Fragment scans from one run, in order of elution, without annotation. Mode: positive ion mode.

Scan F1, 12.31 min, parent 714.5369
mz,intensity
696.533,5
534.484,12
518.504,7
517.483,6
516.475,9
280.263,15
272.259,7
264.265,16
263.255,18
262.252,100
250.252,17
245.224,8
233.225,6
184.073,5

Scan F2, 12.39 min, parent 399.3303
mz,intensity
399.329,12
382.327,8
381.327,32
355.941,5
208.967,4
199.127,4
188.124,8
187.122,100
186.114,11
174.123,4
132.078,4
116.971,7
115.960,8
109.025,5

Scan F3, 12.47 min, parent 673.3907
mz,intensity
643.365,8
642.368,4
641.369,17
366.105,5
336.072,4
335.085,5
334.084,16
316.073,7
309.297,35
308.295,100
308.243,6
288.037,8
241.157,4
208.062,7

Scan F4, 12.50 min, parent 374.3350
mz,intensity
346.347,37
138.092,27
124.107,26
112.074,100

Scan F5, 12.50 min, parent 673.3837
mz,intensity
671.385,5
643.369,4
641.371,11
357.282,8
355.261,12
335.086,4
334.085,18
318.068,4
309.299,19
309.259,9
308.295,100
299.254,4
288.045,6
184.077,4

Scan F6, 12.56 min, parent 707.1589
mz,intensity
705.464,22
663.453,27
597.489,27
596.469,40
595.468,100
594.451,20
593.448,29
495.265,40
361.027,22
261.217,20
223.065,25
184.074,94
167.060,20
134.981,61

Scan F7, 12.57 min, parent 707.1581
mz,intensity
595.475,57
551.323,57
373.095,33
361.026,52
359.030,33
357.068,100
356.071,45
355.071,75
301.057,52
300.061,50
225.057,32
223.065,38
184.069,41
134.981,46

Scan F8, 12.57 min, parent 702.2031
mz,intensity
429.088,31
373.088,17
371.101,23
360.028,30
359.028,81
357.070,17
356.071,45
355.070,100
300.062,15
299.061,81
286.007,16
285.010,52
225.044,38
223.063,67

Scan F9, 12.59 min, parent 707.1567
mz,intensity
361.028,53
360.026,34
359.028,41
357.068,100
356.069,67
355.070,82
301.059,48
300.063,33
299.060,62
287.007,33
285.010,36
225.045,44
224.062,41
223.063,69

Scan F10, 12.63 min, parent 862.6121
mz,intensity
844.603,4
521.514,8
520.506,32
504.510,5
503.495,4
502.502,5
491.512,3
490.500,4
283.282,5
282.280,16
265.272,14
264.268,100
252.267,10
247.246,2

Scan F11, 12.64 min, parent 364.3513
mz,intensity
364.354,100
309.297,7
309.104,5
308.291,11
182.157,5
154.122,17
133.104,8

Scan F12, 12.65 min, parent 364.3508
mz,intensity
309.297,41
308.290,100
197.978,27
168.142,26
167.132,38
154.120,24
151.110,31
126.098,25
109.096,36
109.064,24
107.085,37
97.100,29
95.082,30
81.070,26

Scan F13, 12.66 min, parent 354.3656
mz,intensity
285.295,36
284.294,100
185.055,5
137.059,10
109.103,5

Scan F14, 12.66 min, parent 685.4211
mz,intensity
574.495,32
573.487,100
572.484,24
571.512,14
571.461,39
313.278,29
311.259,21
285.012,17
264.271,65
261.223,32
237.223,18
225.045,18
194.997,25
137.132,16

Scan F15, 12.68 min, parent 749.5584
mz,intensity
621.484,10
373.273,18
357.277,10
356.261,30
355.260,100
338.257,10
337.253,35
310.265,12
309.255,54
267.119,6
213.164,7
195.140,7
184.072,36
163.145,8

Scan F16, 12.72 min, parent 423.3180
mz,intensity
231.144,8
205.121,23
203.107,13
189.095,8
177.088,8
173.095,7
165.089,100
165.055,9
139.078,9
137.093,10
135.115,8
123.116,9
121.065,8
109.098,10

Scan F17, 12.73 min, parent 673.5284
mz,intensity
357.274,8
356.266,24
355.262,100
338.256,8
337.252,42
319.243,6
310.260,15
309.257,58
245.151,18
227.143,8
215.180,8
201.159,6
149.131,5
145.101,9

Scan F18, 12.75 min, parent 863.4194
mz,intensity
698.539,4
697.532,16
696.520,39
696.441,3
695.520,100
522.527,7
502.491,3
490.496,3
487.207,3
425.219,3
391.135,3
295.152,3
264.257,4
195.093,3

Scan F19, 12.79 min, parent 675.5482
mz,intensity
357.279,51
356.266,35
355.263,100
337.253,45
310.265,23
309.256,58
265.252,14
245.152,25
227.141,18
215.179,17
201.162,11
149.134,12
147.118,11
145.100,14

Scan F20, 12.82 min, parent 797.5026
mz,intensity
629.470,7
538.518,9
520.294,25
520.232,7
519.291,100
497.321,9
329.154,11
309.166,9
305.248,7
299.126,7
264.270,6
184.075,69
125.022,7
117.054,6

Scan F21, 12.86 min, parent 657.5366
mz,intensity
358.282,21
357.279,100
265.251,8
261.184,11
247.242,6
229.193,6
215.175,11
201.161,9
181.127,7
177.161,5
161.128,8
149.133,9
147.115,11
135.117,6

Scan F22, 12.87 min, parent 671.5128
mz,intensity
357.276,25
356.277,22
355.264,100
339.270,11
337.251,24
310.309,23
310.259,13
309.256,47
299.261,14
263.236,12
245.225,12
215.182,11
147.119,11
141.128,10

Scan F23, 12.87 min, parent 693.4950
mz,intensity
693.503,100
691.467,5
679.512,3
552.530,4
435.292,4
417.264,3
417.204,3
395.244,4
355.214,3
321.239,14
270.146,3
264.267,3
239.124,4
209.076,3

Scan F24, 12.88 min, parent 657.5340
mz,intensity
358.282,25
357.278,100
263.197,5
261.185,13
247.243,6
229.196,6
215.178,9
201.162,9
175.143,5
163.149,6
149.132,9
147.115,8
135.116,6
133.099,5

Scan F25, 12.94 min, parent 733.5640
mz,intensity
731.522,10
620.466,7
360.296,7
359.284,10
358.286,29
357.277,100
339.269,21
321.259,8
229.193,9
184.074,40
175.152,8
149.133,22
147.113,10
135.115,8

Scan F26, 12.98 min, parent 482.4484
mz,intensity
282.277,15
265.270,21
264.269,100
264.228,4
253.274,7
252.267,13
236.242,16
228.232,8
226.214,7
211.070,5
208.206,32
196.208,6
137.058,6
121.103,5

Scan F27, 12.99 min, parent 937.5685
mz,intensity
776.557,62
775.533,52
773.572,62
681.349,100

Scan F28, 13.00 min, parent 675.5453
mz,intensity
358.283,23
357.279,100
321.254,4
283.266,5
275.201,6
265.251,6
263.194,4
261.184,4
247.172,9
221.153,6
215.179,10
163.148,5
161.132,5
147.114,8

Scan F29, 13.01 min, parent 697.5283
mz,intensity
695.518,70
694.516,9
573.493,9
415.304,15
398.265,10
397.270,100
336.339,9
324.260,19
323.254,65
322.241,20
321.235,38
175.127,8
147.116,10
133.104,12

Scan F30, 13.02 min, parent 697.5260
mz,intensity
695.520,74
527.257,8
398.278,13
397.269,100
324.261,20
323.253,62
323.215,14
322.243,7
321.241,39
264.269,7
201.162,14
195.009,8
181.083,11
95.085,7

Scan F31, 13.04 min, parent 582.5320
mz,intensity
558.015,18
547.533,4
341.159,4
283.283,4
282.280,13
265.272,16
264.269,100
262.224,5
253.266,4
252.268,9
195.100,4
163.072,3
161.130,6
91.053,4

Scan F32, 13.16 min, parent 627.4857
mz,intensity
625.035,31
624.038,100
623.968,10
623.033,7
560.028,7
542.020,11
540.008,7
479.994,7
477.996,10
395.976,7
280.261,9
181.084,7
179.107,8
145.060,7

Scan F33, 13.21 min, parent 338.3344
mz,intensity
284.290,45
256.261,44
172.168,53
163.157,52
156.138,71
142.118,100
135.117,48
128.104,43
121.101,45
109.098,64
108.088,97
97.101,48
97.063,67
95.086,64

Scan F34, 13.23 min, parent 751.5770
mz,intensity
647.424,7
359.289,9
358.282,28
357.279,100
339.262,7
261.181,7
243.210,6
221.157,6
215.177,10
201.163,7
195.141,12
181.124,8
163.147,9
149.130,6

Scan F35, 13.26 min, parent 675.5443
mz,intensity
358.280,22
357.279,100
339.269,10
283.261,6
275.199,7
265.251,9
261.184,7
247.242,6
247.169,9
215.178,8
195.137,7
163.146,6
149.130,6
135.116,7

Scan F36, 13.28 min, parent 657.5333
mz,intensity
358.282,30
357.279,100
275.197,11
265.253,14
261.186,11
247.168,14
216.186,13
215.177,26
201.160,18
161.129,15
149.133,16
123.116,14
121.101,10
109.100,13

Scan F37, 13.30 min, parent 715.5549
mz,intensity
360.303,18
359.292,63
358.280,25
357.280,100
357.246,11
341.281,11
209.152,13
195.139,12
187.145,16
177.163,16
163.148,12
149.131,16
135.113,16
121.101,11

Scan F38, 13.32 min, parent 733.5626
mz,intensity
360.300,12
359.294,30
358.281,27
357.278,100
341.280,7
339.269,10
263.200,7
221.151,9
209.154,7
195.137,12
177.161,7
163.147,9
149.132,10
135.116,7

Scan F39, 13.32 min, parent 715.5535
mz,intensity
360.297,15
359.293,59
358.279,22
357.278,100
341.284,9
249.182,16
235.168,12
221.154,8
209.150,8
195.138,17
189.163,9
163.147,15
149.130,12
135.117,11

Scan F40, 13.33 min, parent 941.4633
mz,intensity
897.520,4
897.459,4
896.483,4
895.485,5
776.580,3
775.582,12
774.572,60
773.568,100
679.560,3
606.417,3
417.295,2
416.285,3
415.279,5

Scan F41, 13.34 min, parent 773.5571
mz,intensity
773.568,100
771.551,3
433.293,2
416.281,3
415.281,16
413.181,1
360.294,2
359.292,6
358.286,4
357.281,2
255.216,2
237.103,2
195.136,2
184.073,6

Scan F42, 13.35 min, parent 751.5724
mz,intensity
360.297,4
359.291,25
358.281,23
357.279,100
339.269,9
247.169,5
235.167,4
215.179,5
203.180,6
201.164,4
195.136,7
177.160,3
149.130,5
135.115,3

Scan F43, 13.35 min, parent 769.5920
mz,intensity
716.569,8
715.571,6
415.286,11
360.293,14
359.293,40
358.281,24
357.279,100
341.283,8
339.265,11
195.139,11
184.075,42
181.123,9
167.105,7
131.068,6

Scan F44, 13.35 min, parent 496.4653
mz,intensity
426.811,4
389.308,4
264.270,4
255.257,4
254.249,14
242.205,3
237.239,25
236.236,100
224.235,10
195.099,6
139.024,3

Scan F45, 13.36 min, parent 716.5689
mz,intensity
417.316,19
416.316,100
360.297,12
359.293,45
358.284,16
357.279,64
342.286,14
341.284,59
324.277,10
323.272,43
217.194,11
163.147,19
158.077,11
149.131,15

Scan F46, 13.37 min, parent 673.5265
mz,intensity
358.285,21
357.279,100
339.266,14
311.281,12
300.260,12
299.258,52
281.247,10
263.236,15
261.182,10
253.255,17
247.167,13
245.229,10
215.179,12
141.125,11

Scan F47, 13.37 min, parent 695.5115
mz,intensity
695.520,100
693.449,1
591.367,2
582.300,1
573.471,2
525.245,1
358.271,1
339.276,2
322.243,8
321.239,55
264.260,2
229.079,1
190.901,2
157.102,2

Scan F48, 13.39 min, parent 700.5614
mz,intensity
698.531,3
697.524,7
573.492,3
521.502,3
520.507,8
502.502,3
322.247,3
282.277,18
266.276,3
265.270,16
264.269,100
256.264,3
253.273,3
252.270,12

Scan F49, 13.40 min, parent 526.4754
mz,intensity
335.225,5
254.247,23
237.239,16
236.237,100
224.237,29
209.074,6
191.059,6
190.894,12
138.129,5
135.115,8

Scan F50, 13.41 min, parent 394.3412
mz,intensity
394.347,100
323.261,5
322.248,9
275.164,4
134.096,17
134.046,3

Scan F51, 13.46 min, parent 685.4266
mz,intensity
683.549,32
657.367,28
575.489,27
574.494,80
573.483,100
572.470,29
571.474,50
511.489,26
295.119,32
194.997,50
191.183,35
187.037,37
169.036,34
97.106,27

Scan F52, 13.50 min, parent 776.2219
mz,intensity
429.092,30
371.102,17
361.034,17
360.031,17
359.028,42
357.068,24
356.071,25
355.070,100
300.063,26
299.061,94
285.008,24
225.043,17
223.062,42
184.071,16

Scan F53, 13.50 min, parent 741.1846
mz,intensity
429.086,12
415.038,24
360.026,19
359.028,47
355.068,12
301.060,20
300.058,21
299.063,100
281.049,20
239.093,42
225.043,15
184.073,13
167.054,37
149.046,22

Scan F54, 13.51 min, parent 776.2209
mz,intensity
429.089,21
373.084,15
371.102,20
360.029,14
359.029,42
357.067,17
356.070,31
355.070,100
300.062,15
299.062,64
285.008,27
225.043,15
223.062,40
167.055,12

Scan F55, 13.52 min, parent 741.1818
mz,intensity
415.038,20
360.029,16
359.028,41
355.070,17
344.976,14
301.060,16
300.062,32
299.062,100
285.013,11
281.052,17
239.094,39
225.042,26
167.055,40
149.044,13

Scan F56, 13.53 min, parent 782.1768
mz,intensity
782.188,91
361.024,6
359.026,7
358.071,8
357.068,14
356.073,10
355.068,5
301.059,7
299.062,8
287.003,7
225.059,5
223.066,9
185.078,6
184.073,100

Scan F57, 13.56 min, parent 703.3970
mz,intensity
701.433,9
689.396,18
685.394,8
673.388,15
672.383,50
671.384,100
647.355,11
646.374,13
645.374,29
501.238,10
498.269,8
497.277,22
483.227,17
228.150,12

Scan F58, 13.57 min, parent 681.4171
mz,intensity
647.423,13
625.367,31
593.341,16
591.361,19
570.305,20
569.307,52
537.276,42
535.299,20
514.245,26
513.240,100
495.265,18
481.215,36
457.180,22
425.151,15

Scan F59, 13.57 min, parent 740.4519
mz,intensity
682.427,21
681.435,50
647.425,29
626.366,40
625.366,91
591.355,29
570.308,32
569.301,100
537.279,20
514.241,28
513.240,71
300.060,20
299.060,59
167.054,34

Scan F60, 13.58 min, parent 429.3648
mz,intensity
261.180,6
233.153,9
219.139,13
205.122,21
191.106,24
187.107,6
178.096,6
177.089,26
175.109,7
166.094,14
165.090,100
163.111,17
149.094,11
137.095,7

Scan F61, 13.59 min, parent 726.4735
mz,intensity
687.451,10
686.437,65
685.437,100
681.423,23
626.362,10
625.358,21
608.391,10
599.502,25
569.303,30
552.336,13
551.325,12
496.260,13
495.250,10
263.239,10

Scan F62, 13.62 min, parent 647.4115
mz,intensity
592.354,23
591.356,36
568.160,8
544.451,8
536.299,38
535.298,100
480.239,31
479.234,82
424.172,14
423.170,48
396.206,14
367.108,20
191.145,11
147.116,12

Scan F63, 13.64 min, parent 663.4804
mz,intensity
663.490,100
608.395,12
607.388,12
591.361,10
577.458,11
576.457,10
552.328,22
551.328,45
497.266,11
497.242,10
496.267,22
495.266,92
439.204,35
421.268,15

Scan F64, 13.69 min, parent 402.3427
mz,intensity
402.348,20
191.105,7
178.093,9
177.090,74
163.075,9
150.065,14
149.096,8
149.057,4
138.066,30
137.058,100
136.052,21
121.064,4
109.064,5
108.053,3

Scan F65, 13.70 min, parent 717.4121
mz,intensity
703.402,62
702.402,96
688.416,9
687.423,13
671.423,21
670.405,46
669.405,100
655.398,8
498.284,8
497.276,27
417.303,8
416.299,13
402.296,10
165.095,8

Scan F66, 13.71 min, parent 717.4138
mz,intensity
704.406,9
703.406,44
702.401,93
687.417,11
671.415,13
670.410,63
669.406,100
514.242,8
498.274,7
497.278,32
481.256,10
441.214,7
416.311,11
402.290,26

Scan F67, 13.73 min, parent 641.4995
mz,intensity
400.288,7
399.281,14
381.276,25
312.253,19
295.248,9
294.242,35
266.247,48
238.223,24
237.221,100
219.210,8
163.073,7
145.060,51
116.034,7
106.048,9

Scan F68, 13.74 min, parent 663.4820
mz,intensity
663.491,100
645.477,9
607.389,7
577.460,5
576.460,19
552.331,7
551.328,16
496.270,8
495.265,29
440.206,5
439.203,15
422.267,6
421.266,22
334.237,5

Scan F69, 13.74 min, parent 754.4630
mz,intensity
697.451,16
696.443,24
695.432,51
648.424,19
647.413,15
641.395,14
640.385,32
639.382,96
591.370,17
584.318,17
583.318,100
528.255,21
527.254,77
184.071,17

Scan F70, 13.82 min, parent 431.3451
mz,intensity
219.143,17
207.105,21
205.119,34
193.083,26
191.105,19
189.127,22
177.090,31
167.068,77
166.096,16
165.092,100
163.110,21
161.097,16
161.059,15
151.075,45

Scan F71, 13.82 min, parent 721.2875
mz,intensity
703.404,21
671.403,11
670.410,15
663.452,20
607.388,25
595.464,15
554.385,27
553.387,100
552.340,11
551.323,37
496.261,12
495.265,42
439.209,15
148.995,22

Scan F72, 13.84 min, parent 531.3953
mz,intensity
529.448,6
431.386,25
430.378,45
265.108,50
238.249,13
206.128,7
205.121,7
166.095,18
165.091,100
164.081,28
162.067,4
149.093,13
123.046,4
108.089,5

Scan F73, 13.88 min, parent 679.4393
mz,intensity
679.437,14
662.432,29
661.443,44
607.381,21
606.381,39
605.374,100
551.326,20
550.319,24
549.310,94
496.269,12
495.266,26
494.251,13
493.249,71
437.191,10

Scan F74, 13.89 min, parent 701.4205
mz,intensity
701.430,100
671.383,1
575.504,1
574.496,3
573.484,4
497.290,1
335.253,1
313.282,1
311.264,1
195.102,1
135.119,1
121.099,1
95.085,1
93.071,1

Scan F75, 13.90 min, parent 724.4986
mz,intensity
686.433,29
685.432,70
680.453,32
679.446,39
662.443,49
661.434,100
607.387,40
606.373,43
605.375,89
552.328,34
551.320,75
549.313,53
495.269,38
493.252,35

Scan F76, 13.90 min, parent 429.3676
mz,intensity
429.365,6
219.136,13
205.121,29
191.105,20
187.114,7
177.128,10
177.090,20
175.111,12
173.097,10
166.092,10
165.091,100
163.113,16
149.095,11
135.080,7

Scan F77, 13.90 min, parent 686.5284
mz,intensity
574.489,18
573.486,30
571.458,15
430.291,44
413.293,18
356.263,38
355.264,76
337.249,34
310.261,17
309.259,100
245.152,24
201.158,18
199.147,15
145.100,24

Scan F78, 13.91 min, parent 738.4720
mz,intensity
680.444,19
679.449,53
641.391,8
624.385,37
623.385,79
569.323,8
568.328,43
567.322,100
551.334,17
512.267,23
511.262,61
495.263,16
493.247,8
439.207,17

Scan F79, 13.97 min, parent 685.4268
mz,intensity
685.435,100
575.493,5
574.482,10
573.491,12
571.477,6
355.271,5
355.073,9
337.259,6
311.262,7
309.261,5
261.217,9
169.021,6
159.078,5
123.122,5

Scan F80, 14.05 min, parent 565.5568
mz,intensity
563.304,4
562.448,4
393.178,4
327.337,20
312.319,4
311.309,33
310.309,100
309.325,12
299.303,14
284.292,5
283.288,18
282.280,96
281.300,6
163.075,4

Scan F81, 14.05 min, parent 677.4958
mz,intensity
677.505,100
661.433,8
659.484,6
605.370,10
590.480,13
550.315,5
549.316,13
511.261,8
495.265,6
493.243,5
439.203,8
436.284,6
435.284,13
348.248,6

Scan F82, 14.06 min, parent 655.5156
mz,intensity
413.297,40
395.290,40
326.268,23
309.260,19
308.257,100
281.264,16
280.262,78
252.241,16
251.240,48
233.226,43
163.070,22
145.060,73
107.085,11
106.047,19

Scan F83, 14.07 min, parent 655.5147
mz,intensity
413.298,18
395.289,34
326.267,32
309.260,13
308.256,75
298.272,12
281.264,18
280.261,100
251.235,45
233.227,28
163.069,17
146.062,11
145.059,61
106.048,27

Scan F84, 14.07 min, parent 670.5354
mz,intensity
415.308,26
414.301,100
340.266,17
339.269,54
321.260,20
308.256,18
243.177,17
215.178,27
202.166,19
201.166,18
199.150,21
191.144,18
145.100,18
135.118,18

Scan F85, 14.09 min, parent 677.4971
mz,intensity
677.506,100
661.442,2
659.492,4
615.508,2
605.373,4
591.478,5
590.478,17
572.458,3
549.310,4
511.263,2
436.288,5
435.283,19
348.247,2
128.031,5

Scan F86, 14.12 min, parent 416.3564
mz,intensity
369.270,3
327.091,2
197.084,3
192.109,5
191.105,23
177.090,10
163.072,2
152.081,11
151.074,100
150.063,13
123.080,5
119.084,6
97.066,3

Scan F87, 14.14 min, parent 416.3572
mz,intensity
205.124,3
192.110,3
191.106,29
177.089,6
164.082,4
152.079,12
151.074,100
150.067,20
123.078,3
122.072,2

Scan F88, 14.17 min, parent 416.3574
mz,intensity
205.121,2
192.109,3
191.106,23
177.090,5
164.082,3
152.079,14
151.074,100
150.066,18
123.078,4
122.071,3

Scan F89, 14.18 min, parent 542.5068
mz,intensity
540.532,15
525.504,31
524.504,86
506.493,20
311.292,10
284.292,11
272.257,23
271.280,11
270.280,100
256.263,18
253.270,14
252.267,75
251.001,12
240.267,23

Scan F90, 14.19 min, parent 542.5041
mz,intensity
526.509,7
525.507,26
524.501,78
506.496,14
311.291,6
272.257,16
271.283,19
270.278,97
256.264,8
253.273,20
252.268,100
240.267,20
226.253,6
95.084,9

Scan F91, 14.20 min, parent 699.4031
mz,intensity
699.412,100
680.450,3
670.475,3
574.486,5
573.485,14
414.288,8
339.273,3
313.273,2
261.220,3
251.229,3
243.172,3
183.041,3
181.086,3
135.118,4

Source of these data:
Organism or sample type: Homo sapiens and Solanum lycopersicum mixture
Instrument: maXis
Serum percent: 0
Material: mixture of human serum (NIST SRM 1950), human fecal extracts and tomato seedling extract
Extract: 70/30 methanol/water, SPE Oasis HLB
Title: Gradient benchmark dataset for ordination methods (q-TOF data only)
Keywords: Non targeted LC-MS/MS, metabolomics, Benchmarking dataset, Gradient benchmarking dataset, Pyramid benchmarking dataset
